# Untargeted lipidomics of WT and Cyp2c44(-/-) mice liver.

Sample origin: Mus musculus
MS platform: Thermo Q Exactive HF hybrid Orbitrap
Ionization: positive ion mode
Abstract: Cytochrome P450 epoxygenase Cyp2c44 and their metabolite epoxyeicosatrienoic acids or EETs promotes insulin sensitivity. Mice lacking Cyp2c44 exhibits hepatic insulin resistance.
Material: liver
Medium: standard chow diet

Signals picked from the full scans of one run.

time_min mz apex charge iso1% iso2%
10.21 750.7372 1.9e6 - - -
10.21 878.2812 1.9e6 - - -
10.21 212.9434 1.7e6 - - -
10.21 551.5019 1.7e6 - - -
10.21 212.9499 1.4e6 - - -
10.21 1523.3644 1.3e6 1 104 -
10.22 980.8629 7.1e6 1 71 -
10.22 690.6195 7.0e6 1 49 -
10.22 884.8048 1.4e6 - - -
10.24 888.8760 9.2e6 1 61 -
10.24 942.8478 5.3e6 1 67 -
10.24 1525.3822 3.9e6 1 114 -
10.24 1501.3790 2.7e6 - - -
10.24 914.8894 2.7e6 1 68 -
10.25 692.6346 8.8e6 1 46 -
10.25 838.7873 8.3e6 1 59 19
10.25 640.6038 5.1e6 - - -
10.25 886.8233 4.9e6 1 64 -
10.25 936.8405 3.5e6 1 61 -
10.25 808.7753 3.0e6 1 71 -
10.25 1263.1682 2.9e6 - - -
10.25 910.8258 2.7e6 1 63 -
10.25 968.8655 1.1e6 1 78 -
10.27 1553.4147 9.3e6 1 114 62
10.27 1341.2148 3.6e6 1 75 -
10.27 1579.4298 3.1e6 1 113 -
10.27 806.7989 1.5e6 1 46 -
10.27 232.7153 1.1e6 - - -
10.27 1032.8931 1.0e6 1 77 -
10.28 226.2041 4.7e6 2 19 -
10.28 1527.3958 4.4e6 1 102 69
10.28 1006.8779 3.8e6 1 69 -
10.28 912.8395 3.2e6 1 52 -
10.28 226.2112 3.1e6 - - -
10.28 226.4548 2.9e6 - - -
10.28 226.4621 2.0e6 - - -
10.28 232.7078 1.7e6 - - -
10.28 780.7794 1.6e6 1 63 -
10.28 813.6876 1.3e6 - - -
10.28 232.9586 1.1e6 - - -
10.30 219.7004 3.2e6 - - -
10.30 429.3723 2.4e6 - - -
10.30 267.2106 2.3e6 1 27 -
10.30 219.7073 2.3e6 - - -
10.30 605.5490 2.2e6 1 43 -
10.30 219.9513 2.0e6 - - -
10.30 219.9581 1.3e6 - - -
10.30 801.6862 9.5e5 - - -
10.32 778.7660 1.8e6 1 64 -
10.32 579.5341 1.2e6 - - -
10.32 804.7840 1.1e6 - - -
10.32 604.6030 1.0e6 - - -
10.34 944.8645 9.8e6 1 67 -
10.34 982.8788 6.3e6 1 66 -
10.34 916.9077 2.9e6 1 69 -
10.34 970.8799 2.0e6 1 68 -
10.34 1065.9199 1.9e6 - - -
10.36 964.8693 2.7e6 1 73 -
10.36 1082.9465 2.6e6 1 83 32
10.37 866.8188 4.8e6 1 57 19
10.37 914.8560 2.9e6 1 65 -
10.37 563.5398 2.5e6 - - -
10.37 938.8538 1.9e6 1 67 -
10.38 1333.3184 3.1e6 - - -
10.38 285.2212 1.9e6 1 20 -
10.38 940.8690 1.7e6 1 62 -
10.38 537.5233 1.7e6 - - -
10.38 203.2198 1.7e6 - - -
10.38 391.2842 1.1e6 - - -
10.38 1034.9129 1.0e6 1 76 -
10.38 694.6512 1.0e6 - - -
10.40 810.7924 7.2e6 1 58 15
10.40 386.3777 6.4e6 1 33 -
10.40 1019.9539 3.7e6 1 76 30
10.40 680.4817 2.3e6 1 54 -
10.40 1302.1993 2.2e6 1 126 -
10.40 243.2107 2.1e6 - - -
10.40 1325.2678 2.0e6 - - -
10.40 203.1792 1.0e6 - - -
10.41 1300.2602 5.3e6 1 98 -
10.41 257.2263 1.3e6 - - -
10.41 433.3310 1.2e6 - - -
10.43 642.6194 6.8e6 1 46 -
10.43 448.3500 3.0e6 - - -
10.43 972.8960 2.4e6 1 61 -
10.43 663.4548 1.8e6 - - -
10.43 850.8258 1.6e6 1 59 -
10.43 338.3418 1.2e6 - - -
10.45 946.8804 5.9e6 1 70 -
10.45 383.3670 2.8e6 - - -
10.45 419.3154 2.7e6 1 28 -
10.45 1127.0616 2.5e6 1 90 -
10.45 806.7982 2.4e6 1 60 -
10.45 942.8861 2.4e6 1 77 -
10.45 1309.2442 1.2e6 - - -
10.45 832.8140 1.1e6 1 60 -
10.45 1010.9090 1.1e6 1 78 -
10.45 824.8090 1.0e6 - - -
10.46 916.8714 9.2e6 1 66 -
10.46 920.8659 7.5e6 1 62 22
10.46 1012.9272 1.8e6 1 74 -
10.48 591.5714 1.2e6 - - -
10.50 565.5560 1.5e6 - - -
10.54 909.8703 3.0e6 - - -
10.54 974.9118 1.7e6 1 72 -
10.54 878.8572 1.5e6 1 62 -
10.55 944.9020 4.1e6 1 68 -
10.55 1323.2640 3.5e6 - - -
10.55 948.8953 1.6e6 1 66 -
10.55 852.8409 1.1e6 1 62 -
10.57 1014.9438 1.7e6 1 62 -
10.57 1090.9533 1.6e6 1 81 -
10.57 894.7567 1.4e6 1 62 -
10.57 834.8297 1.3e6 1 64 -
10.58 988.9281 5.4e6 1 73 27
10.58 1064.9388 2.8e6 - - -
10.62 541.4613 6.9e6 1 40 8
10.62 866.8565 5.8e6 1 61 19
10.62 962.9123 4.8e6 1 68 27
10.62 523.4508 4.2e6 1 39 9
10.64 920.7726 3.6e6 1 65 -
10.64 870.7570 2.4e6 1 60 -
10.64 936.8972 1.1e6 - - -
10.64 972.9337 1.0e6 1 72 -
10.65 946.9174 3.7e6 1 68 -
10.65 922.7868 3.7e6 - - -
10.65 896.7721 3.5e6 1 64 -
10.65 946.7869 1.3e6 1 64 -
10.65 1052.9386 1.1e6 1 73 -
10.67 948.8016 1.1e6 1 66 -
10.69 920.9028 4.2e6 1 63 23
10.69 214.0896 3.8e6 - - -
10.69 1092.9677 3.2e6 1 93 -
10.71 1049.9279 4.3e6 1 78 29
10.71 793.6870 1.6e6 1 70 -
10.72 895.8906 9.7e5 - - -
10.74 872.7725 1.0e7 1 60 -
10.74 846.7569 2.2e6 - - -
10.74 923.7913 2.1e6 - - -
10.76 808.5827 2.5e6 - - -
10.76 1080.9681 1.5e6 1 86 -
10.78 898.7871 4.5e6 1 61 -
10.80 948.9323 1.1e6 - - -
10.81 1094.9835 6.6e6 1 78 31
10.83 637.5608 1.1e6 - - -
10.85 782.5714 7.4e6 - - -
10.85 765.5277 2.3e6 1 59 -
10.89 734.5711 1.4e6 - - -
10.90 764.5243 4.8e6 - - -
10.90 761.5901 3.2e6 - - -
10.90 1399.3109 2.4e6 1 103 58
10.90 612.5573 1.4e6 - - -
10.90 611.5451 1.3e6 - - -
10.92 1092.9684 1.7e6 1 81 -
10.92 904.5933 1.4e6 1 55 -
10.94 740.5243 9.7e5 - - -
10.97 792.5554 3.0e6 1 51 -
10.97 790.5389 1.3e6 1 58 -
10.99 806.5714 9.0e6 1 51 -
10.99 783.5747 3.7e6 1 76 -
11.01 760.5857 7.5e6 - - -
11.01 786.6025 6.5e6 1 49 23
11.01 810.6026 5.6e6 1 49 24
11.01 834.6025 3.8e6 1 54 -
11.01 634.5417 2.0e6 1 45 -
11.01 662.5731 1.5e6 1 44 -
11.01 638.5729 1.4e6 - - -
11.01 832.5867 1.1e6 - - -
11.03 759.5748 6.9e6 - - -
11.03 636.5573 2.3e6 - - -
11.04 610.5417 3.0e6 - - -
11.04 768.5557 2.8e6 1 51 -
11.06 1094.9841 2.8e6 1 82 32
11.08 447.3466 9.6e6 - - -
11.08 380.2280 1.4e6 - - -
11.08 461.3622 1.3e6 - - -
11.12 762.5950 1.0e6 - - -
11.47 403.4257 1.3e6 - - -
11.60 248.1494 9.5e5 - - -
11.68 354.2852 1.3e6 1 29 -
11.69 297.2426 1.2e6 - - -
11.76 238.0864 1.6e6 - - -
11.95 392.2279 1.8e6 - - -
11.95 436.2539 1.1e6 1 27 -
11.97 438.2921 1.7e6 1 19 -
11.97 322.1862 1.6e6 - - -
11.97 418.2433 9.6e5 - - -
11.99 334.1862 3.6e6 - - -
11.99 290.1599 2.1e6 - - -
11.99 278.1600 1.1e6 - - -
11.99 316.1756 1.1e6 - - -
12.00 336.2018 2.3e6 - - -
12.02 348.2017 1.4e6 - - -
12.02 332.2069 1.1e6 - - -
12.04 374.2172 9.9e5 - - -
12.06 304.1756 1.9e6 - - -
12.08 378.2122 4.0e6 1 20 -
12.08 318.1913 3.3e6 1 17 -
12.08 362.2174 3.2e6 1 19 -
12.08 376.2330 1.7e6 - - -
12.08 320.2069 1.3e6 - - -
12.08 306.1912 1.3e6 - - -
12.08 420.2590 1.2e6 - - -
12.19 226.9517 4.3e6 - - -
12.19 362.9266 1.3e6 - - -
12.19 242.9257 1.3e6 - - -
12.19 294.9393 1.0e6 - - -
12.21 469.4841 6.6e6 1 30 -
12.21 465.4528 6.6e6 1 32 -
12.21 467.4685 5.6e6 1 31 -
12.21 273.2288 4.7e6 - - -
12.21 259.2497 3.2e6 - - -
12.21 279.2547 2.8e6 - - -
12.21 513.4526 2.4e6 1 30 -
12.21 489.4526 1.6e6 - - -
12.21 439.4372 1.3e6 - - -
12.23 203.2233 7.0e6 1 11 -
12.23 245.2340 9.6e5 - - -
12.27 836.5461 1.0e6 1 55 23
12.72 213.2072 1.7e6 - - -
14.46 378.2121 3.0e6 - - -
